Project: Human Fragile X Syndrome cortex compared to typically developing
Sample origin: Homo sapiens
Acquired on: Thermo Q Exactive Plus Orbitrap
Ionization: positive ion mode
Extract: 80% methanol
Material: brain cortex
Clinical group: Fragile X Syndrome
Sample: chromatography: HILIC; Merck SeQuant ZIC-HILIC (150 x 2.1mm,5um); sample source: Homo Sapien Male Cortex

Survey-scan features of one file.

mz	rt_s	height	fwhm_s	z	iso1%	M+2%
93.045	224	1.3e5	17	-	-	-
124.039	224	9.3e4	46	-	-	-
137.071	224	4.5e4	22	-	-	-
134.060	225	1.3e5	43	-	-	-
240.102	225	1.2e5	28	-	-	-
128.954	225	1.1e5	109	-	-	-
241.093	225	9.4e4	23	-	-	-
113.071	225	8.7e4	51	-	-	-
300.278	225	7.8e4	51	-	-	-
144.927	225	6.4e4	45	-	-	-
218.084	225	5.5e4	17	-	-	-
196.083	225	5.3e4	16	-	-	-
559.564	225	4.9e4	17	-	-	-
280.263	225	3.8e4	7	-	-	-
177.123	225	3.2e4	10	-	-	-
283.103	227	4.5e5	29	1	14	-
101.071	227	7.8e4	32	-	-	-
127.050	227	6.4e4	23	-	-	-
122.027	227	3.8e4	22	-	-	-
230.158	228	2.0e5	42	-	-	-
161.092	228	1.8e5	30	-	-	-
85.029	228	5.9e4	43	-	-	-
420.332	228	5.4e4	7	-	-	-
106.065	228	4.5e4	7	-	-	-
159.076	230	5.0e5	20	-	-	-
191.085	230	1.2e5	13	-	-	-
118.123	230	8.7e4	38	-	-	-
224.103	230	8.1e4	64	-	-	-
129.048	230	7.1e4	6	-	-	-
310.140	230	7.1e4	57	-	-	-
183.095	230	6.1e4	9	-	-	-
251.200	230	5.6e4	42	-	-	-
188.107	230	5.5e4	15	-	-	-
289.121	230	4.7e4	22	-	-	-
255.131	230	3.9e4	13	-	-	-
103.956	231	3.2e5	9	-	-	-
137.107	231	3.0e5	10	-	-	-
243.185	231	3.0e5	6	-	-	-
343.095	231	1.0e5	30	-	-	-
153.139	231	1.0e5	10	-	-	-
280.097	231	9.9e4	9	-	-	-
229.170	231	9.1e4	9	-	-	-
122.060	231	8.2e4	14	-	-	-
140.082	231	6.5e4	28	-	-	-
134.118	231	5.2e4	42	-	-	-
165.139	231	4.9e4	42	-	-	-
146.060	231	4.9e4	19	-	-	-
278.248	231	4.9e4	23	-	-	-
166.097	231	4.5e4	29	-	-	-
188.071	232	1.5e5	25	-	-	-
230.248	232	1.3e5	51	-	-	-
321.059	232	6.4e4	13	-	-	-
290.171	232	6.3e4	48	-	-	-
217.107	232	5.6e4	33	-	-	-
350.086	232	5.2e4	23	-	-	-
250.051	234	4.0e5	82	-	-	-
247.144	234	3.5e5	26	1	18	-
105.954	234	1.7e5	7	-	-	-
140.071	234	1.4e5	61	-	-	-
75.056	234	1.4e5	14	-	-	-
334.112	234	9.8e4	26	-	-	-
286.176	234	8.0e4	59	-	-	-
204.134	234	7.7e4	22	-	-	-
316.186	234	4.4e4	10	-	-	-
72.081	235	4.5e5	68	-	-	-
190.127	235	1.2e5	33	-	-	-
211.105	235	1.2e5	27	-	-	-
156.998	235	8.0e4	17	-	-	-
175.131	235	5.9e4	57	-	-	-
217.064	235	5.7e4	13	-	-	-
219.174	235	5.2e4	35	-	-	-
188.038	237	4.7e5	39	-	-	-
169.061	237	1.2e5	32	-	-	-
221.096	237	1.1e5	51	-	-	-
276.126	237	5.5e4	10	-	-	-
521.316	237	5.4e4	25	-	-	-
194.048	237	4.8e4	12	-	-	-
314.089	238	2.8e5	38	-	-	-
242.059	238	1.0e5	41	-	-	-
254.102	238	1.0e5	33	-	-	-
261.121	238	8.0e4	55	-	-	-
305.085	238	7.7e4	28	-	-	-
181.053	238	6.7e4	23	-	-	-
198.112	238	4.6e4	10	-	-	-
136.084	238	4.3e4	12	-	-	-
101.035	240	3.7e5	19	-	-	-
188.092	240	3.0e5	45	-	-	-
248.022	240	9.8e4	17	-	-	-
280.129	240	9.3e4	35	-	-	-
215.102	240	8.0e4	71	-	-	-
257.149	240	5.5e4	33	-	-	-
154.050	240	4.3e4	10	-	-	-
323.106	240	4.3e4	10	-	-	-
173.128	240	3.6e4	13	-	-	-
120.066	241	4.7e5	22	-	-	-
113.035	241	4.1e5	19	-	-	-
102.055	241	2.7e5	25	-	-	-
222.116	241	9.2e4	36	-	-	-
261.164	241	8.5e4	45	-	-	-
172.043	241	5.7e4	7	-	-	-
119.086	243	5.2e5	10	-	-	-
242.113	243	4.6e5	67	-	-	-
270.109	243	1.6e5	33	-	-	-
287.143	243	1.5e5	33	-	-	-
235.075	243	1.3e5	38	-	-	-
268.118	243	9.8e4	12	-	-	-
209.102	243	9.6e4	69	-	-	-
180.069	243	8.4e4	13	-	-	-
289.121	243	6.9e4	26	-	-	-
270.043	243	6.7e4	23	-	-	-
183.087	243	5.4e4	13	-	-	-
324.217	243	5.1e4	7	-	-	-
236.091	244	1.2e5	26	-	-	-
183.149	244	8.4e4	40	-	-	-
212.084	244	8.1e4	32	-	-	-
212.087	244	7.9e4	20	-	-	-
172.146	244	4.8e4	10	-	-	-
180.138	244	4.5e4	14	-	-	-
358.143	245	2.1e5	36	-	-	-
335.067	245	1.1e5	25	-	-	-
146.027	245	1.0e5	75	-	-	-
417.376	245	9.7e4	126	-	-	-
177.991	245	9.7e4	32	-	-	-
315.081	245	9.6e4	33	-	-	-
310.085	245	5.9e4	20	-	-	-
234.090	245	5.6e4	14	-	-	-
416.212	245	5.4e4	16	-	-	-
269.101	247	3.3e5	25	-	-	-
479.192	247	1.9e5	26	-	-	-
213.106	247	1.8e5	55	-	-	-
134.021	247	1.2e5	22	-	-	-
196.133	247	8.2e4	67	-	-	-
193.095	247	7.6e4	58	-	-	-
160.043	248	2.5e5	39	-	-	-
324.091	248	1.8e5	37	-	-	-
435.167	248	1.7e5	9	-	-	-
423.260	248	1.6e5	41	-	-	-
276.180	248	1.6e5	42	-	-	-
203.111	248	1.5e5	39	-	-	-
122.024	248	1.4e5	39	-	-	-
372.077	248	1.3e5	26	-	-	-
164.092	248	9.6e4	23	-	-	-
197.128	248	9.2e4	35	-	-	-
240.086	248	7.8e4	16	-	-	-
156.138	248	7.1e4	81	-	-	-
180.113	248	7.0e4	49	-	-	-
173.092	248	6.2e4	19	-	-	-
251.106	248	5.9e4	33	-	-	-
76.022	248	5.0e4	20	-	-	-
97.076	250	6.2e5	6	-	-	-
73.077	250	5.4e5	9	-	-	-
137.107	250	4.9e5	7	-	-	-
98.072	250	4.6e5	7	-	-	-
183.186	250	4.6e5	7	-	-	-
119.086	250	4.3e5	10	-	-	-
127.123	250	4.3e5	7	-	-	-
90.092	250	4.2e5	6	-	-	-
185.128	250	3.9e5	6	-	-	-
168.069	250	3.3e5	6	-	-	-
131.064	250	3.3e5	9	-	-	-
200.143	250	3.2e5	7	-	-	-
127.016	250	3.2e5	158	-	-	-
85.077	250	3.1e5	7	-	-	-
198.128	250	3.0e5	7	-	-	-
183.095	250	2.6e5	9	-	-	-
243.185	250	2.3e5	9	-	-	-
99.092	250	2.3e5	6	-	-	-
128.143	250	2.3e5	7	-	-	-
143.118	250	2.1e5	9	-	-	-
112.087	250	2.1e5	7	-	-	-
191.085	250	2.0e5	7	-	-	-
124.087	250	2.0e5	95	-	-	-
182.190	250	1.9e5	12	-	-	-
101.108	250	1.8e5	9	-	-	-
169.134	250	1.7e5	9	-	-	-
558.560	250	1.7e5	13	-	-	-
122.097	250	1.7e5	6	-	-	-
89.071	250	1.5e5	9	-	-	-
129.139	250	1.4e5	17	-	-	-
214.144	250	1.4e5	25	-	-	-
72.045	250	1.4e5	49	-	-	-
124.076	250	1.3e5	36	-	-	-
129.048	250	1.3e5	9	-	-	-
153.139	250	1.3e5	12	-	-	-
159.157	250	1.3e5	19	-	-	-
174.112	250	1.2e5	38	-	-	-
444.404	250	1.1e5	9	-	-	-
112.112	250	1.1e5	71	-	-	-
133.076	250	1.1e5	22	-	-	-
165.139	250	1.0e5	16	-	-	-
156.077	250	9.8e4	85	-	-	-
167.081	250	9.4e4	39	-	-	-
409.271	250	9.4e4	36	-	-	-
109.076	250	8.7e4	43	-	-	-
136.087	250	6.3e4	23	-	-	-
127.062	250	6.2e4	13	-	-	-
188.107	250	5.8e4	25	-	-	-
124.112	250	5.7e4	10	-	-	-
92.037	251	5.2e5	261	-	-	-
178.053	251	3.8e5	36	-	-	-
227.102	251	1.3e5	49	-	-	-
119.049	251	1.2e5	58	-	-	-
220.103	251	1.0e5	14	-	-	-
154.097	251	9.5e4	23	-	-	-
369.149	251	7.9e4	23	-	-	-
222.079	251	7.0e4	33	-	-	-
302.196	251	6.5e4	36	-	-	-
116.034	251	5.7e4	10	-	-	-
123.081	251	5.3e4	12	-	-	-
276.126	251	5.2e4	13	-	-	-
260.160	253	6.2e5	45	-	-	-
273.059	253	3.1e5	22	-	-	-
169.097	253	2.0e5	25	-	-	-
221.116	253	1.4e5	33	-	-	-
258.109	253	1.3e5	29	-	-	-
296.135	253	8.6e4	25	-	-	-
188.176	253	6.9e4	77	-	-	-
72.081	254	6.2e5	19	-	-	-
289.033	254	1.7e5	17	-	-	-
241.116	254	1.2e5	33	-	-	-
141.091	254	7.6e4	75	-	-	-
89.020	254	6.3e4	20	-	-	-
148.043	256	6.1e5	30	-	-	-
74.061	256	2.6e5	27	-	-	-
95.024	256	1.6e5	16	-	-	-
213.030	256	1.2e5	38	-	-	-
206.102	256	9.2e4	38	-	-	-
180.102	256	7.7e4	68	-	-	-
101.079	256	5.4e4	40	-	-	-
119.090	257	4.7e5	118	-	-	-
258.074	257	3.2e5	29	-	-	-
246.114	257	3.0e5	35	-	-	-
220.127	257	2.4e5	19	-	-	-
220.136	257	1.1e5	38	-	-	-
84.081	257	1.1e5	145	-	-	-
122.027	257	9.4e4	23	-	-	-
151.087	257	9.1e4	35	-	-	-
114.038	257	7.8e4	29	-	-	-
286.237	257	7.0e4	72	-	-	-
92.058	257	5.2e4	10	-	-	-
128.071	258	4.3e5	49	-	-	-
74.072	258	4.1e5	9	-	-	-
220.129	258	2.6e5	29	-	-	-
136.048	258	2.6e5	6	-	-	-
156.042	258	2.3e5	10	-	-	-
247.111	258	2.2e5	23	-	-	-
174.022	258	1.7e5	33	-	-	-
100.022	258	1.7e5	25	-	-	-
86.006	258	1.6e5	33	-	-	-
213.138	258	1.3e5	16	-	-	-
282.142	258	1.2e5	30	-	-	-
268.127	258	9.9e4	29	-	-	-
245.118	258	8.1e4	26	-	-	-
309.048	258	6.0e4	16	-	-	-
186.124	258	5.2e4	9	-	-	-
188.129	258	5.1e4	10	-	-	-
364.136	260	3.0e5	12	-	-	-
370.172	260	2.7e5	12	-	-	-
229.064	260	1.7e5	36	-	-	-
293.074	260	1.5e5	22	-	-	-
223.107	260	1.3e5	25	-	-	-
217.118	260	1.2e5	40	-	-	-
220.103	260	1.0e5	10	-	-	-
235.012	260	9.3e4	35	-	-	-
140.011	260	8.5e4	77	-	-	-
264.082	260	6.9e4	36	-	-	-
99.056	260	6.8e4	29	-	-	-
243.134	260	5.3e4	13	-	-	-
204.087	260	4.7e4	10	-	-	-
119.086	261	4.5e5	12	-	-	-
301.139	261	2.1e5	29	-	-	-
317.116	261	1.2e5	26	-	-	-
126.055	261	9.7e4	23	-	-	-
154.050	261	9.3e4	20	-	-	-
220.084	261	8.2e4	12	-	-	-
302.150	261	7.1e4	19	-	-	-
389.345	261	4.3e4	6	-	-	-
135.027	263	2.2e5	23	-	-	-
126.066	263	1.5e5	30	-	-	-
238.107	263	1.4e5	39	-	-	-
144.138	263	1.3e5	62	-	-	-
116.107	263	1.2e5	84	-	-	-
180.129	263	1.0e5	43	-	-	-
135.024	263	8.6e4	20	-	-	-
89.021	263	8.6e4	19	-	-	-
287.117	263	8.5e4	25	-	-	-
460.238	263	7.7e4	16	-	-	-
102.038	263	6.7e4	16	-	-	-
172.060	264	1.9e5	32	-	-	-
127.123	264	1.2e5	6	-	-	-
371.167	264	9.6e4	19	-	-	-
211.200	264	8.4e4	46	-	-	-
199.108	264	7.5e4	10	-	-	-
220.151	264	7.3e4	16	-	-	-
220.142	264	6.2e4	7	-	-	-
228.103	264	4.3e4	9	-	-	-
200.049	266	3.3e5	24	-	-	-
137.059	266	3.2e5	19	-	-	-
119.035	266	1.4e5	16	-	-	-
82.014	266	1.1e5	43	-	-	-
114.077	267	6.4e5	32	-	-	-
142.061	267	1.8e5	16	-	-	-
208.043	267	1.4e5	52	-	-	-
136.056	267	1.4e5	12	-	-	-
105.001	267	6.8e4	13	-	-	-
129.102	269	3.2e5	19	-	-	-
119.086	270	4.4e5	30	-	-	-
114.026	270	4.2e5	20	-	-	-
159.076	270	3.6e5	39	-	-	-
244.075	270	1.4e5	40	-	-	-
219.142	271	4.3e5	40	-	-	-
114.087	271	2.6e5	17	-	-	-
172.080	271	1.5e5	49	-	-	-
229.160	271	9.6e4	9	-	-	-
142.098	271	9.1e4	13	-	-	-
210.133	273	3.4e5	20	-	-	-
114.043	273	2.1e5	24	-	-	-
372.186	273	9.6e4	85	-	-	-
226.053	273	8.4e4	20	-	-	-
114.091	274	4.5e5	16	-	-	-
114.047	274	2.1e5	33	-	-	-
296.149	274	1.6e5	32	-	-	-
217.014	276	5.0e5	23	-	-	-
333.176	276	4.0e5	26	1	16	-
247.074	276	1.2e5	29	-	-	-
178.127	276	8.2e4	13	-	-	-
115.087	277	4.5e5	10	-	-	-
227.130	277	2.3e5	10	-	-	-
152.022	279	4.0e5	19	-	-	-
279.093	279	3.7e5	9	-	-	-
137.107	279	3.6e5	13	-	-	-
159.100	279	3.4e5	10	-	-	-
73.077	279	2.0e5	9	-	-	-
99.043	279	1.2e5	23	-	-	-
86.072	280	6.2e5	29	-	-	-
185.111	280	6.1e5	13	-	-	-
366.151	280	4.3e5	27	-	-	-
249.107	281	6.2e5	13	-	-	-
228.122	281	5.5e5	22	-	-	-
150.055	281	1.4e5	30	-	-	-
210.087	283	1.6e5	30	-	-	-
238.107	283	7.6e4	14	-	-	-
158.118	284	2.3e5	22	-	-	-
226.082	284	1.5e5	22	-	-	-
177.087	284	1.2e5	39	-	-	-
167.076	284	8.9e4	11	-	-	-
216.142	286	1.1e5	11	-	-	-
146.980	287	6.5e5	16	-	-	-
291.045	287	6.2e5	19	-	-	-
416.212	287	1.4e5	23	-	-	-
114.027	289	4.7e5	19	-	-	-
210.050	289	3.1e5	22	-	-	-
157.170	289	2.4e5	49	-	-	-
158.093	289	1.1e5	9	-	-	-
243.185	290	1.8e5	24	-	-	-
156.158	290	1.4e5	26	-	-	-
411.173	290	1.3e5	19	-	-	-
190.086	290	1.2e5	17	-	-	-
226.024	290	8.2e4	14	-	-	-
325.154	292	4.9e5	34	-	-	-
166.078	292	3.2e5	7	-	-	-
298.114	293	4.6e5	20	-	-	-
120.085	293	3.5e5	9	-	-	-
120.076	293	3.5e5	10	-	-	-
166.092	293	3.0e5	19	-	-	-
119.073	293	1.5e5	16	-	-	-
267.058	293	1.3e5	9	-	-	-
275.075	293	1.2e5	9	-	-	-
105.070	293	1.2e5	17	-	-	-
121.065	293	1.2e5	11	-	-	-
178.035	293	1.1e5	11	-	-	-
344.206	293	8.0e4	11	-	-	-
112.087	293	7.3e4	9	-	-	-
250.051	294	5.5e5	14	-	-	-
242.158	294	3.9e5	39	-	-	-
121.078	294	2.0e5	16	-	-	-
184.043	294	1.5e5	11	-	-	-
79.055	294	1.1e5	13	-	-	-
171.138	294	1.0e5	20	-	-	-
213.160	294	9.3e4	16	-	-	-
449.009	294	9.0e4	13	-	-	-
232.191	294	8.6e4	17	-	-	-
85.077	294	5.8e4	9	-	-	-
262.085	294	5.6e4	11	-	-	-
83.086	294	5.3e4	17	-	-	-
90.055	296	5.6e5	72	-	-	-
269.074	296	4.9e5	10	-	-	-
181.053	296	4.7e5	13	-	-	-
107.049	296	4.5e5	19	-	-	-
145.061	296	2.8e5	19	-	-	-
167.083	296	2.4e5	11	-	-	-
119.069	296	1.6e5	14	-	-	-
126.012	296	1.6e5	16	-	-	-
102.047	296	1.5e5	11	-	-	-
134.081	296	1.4e5	16	-	-	-
144.081	296	1.3e5	14	-	-	-
268.127	296	1.2e5	29	-	-	-
117.102	296	1.1e5	41	-	-	-
218.102	296	1.0e5	19	-	-	-
178.053	296	8.6e4	11	-	-	-
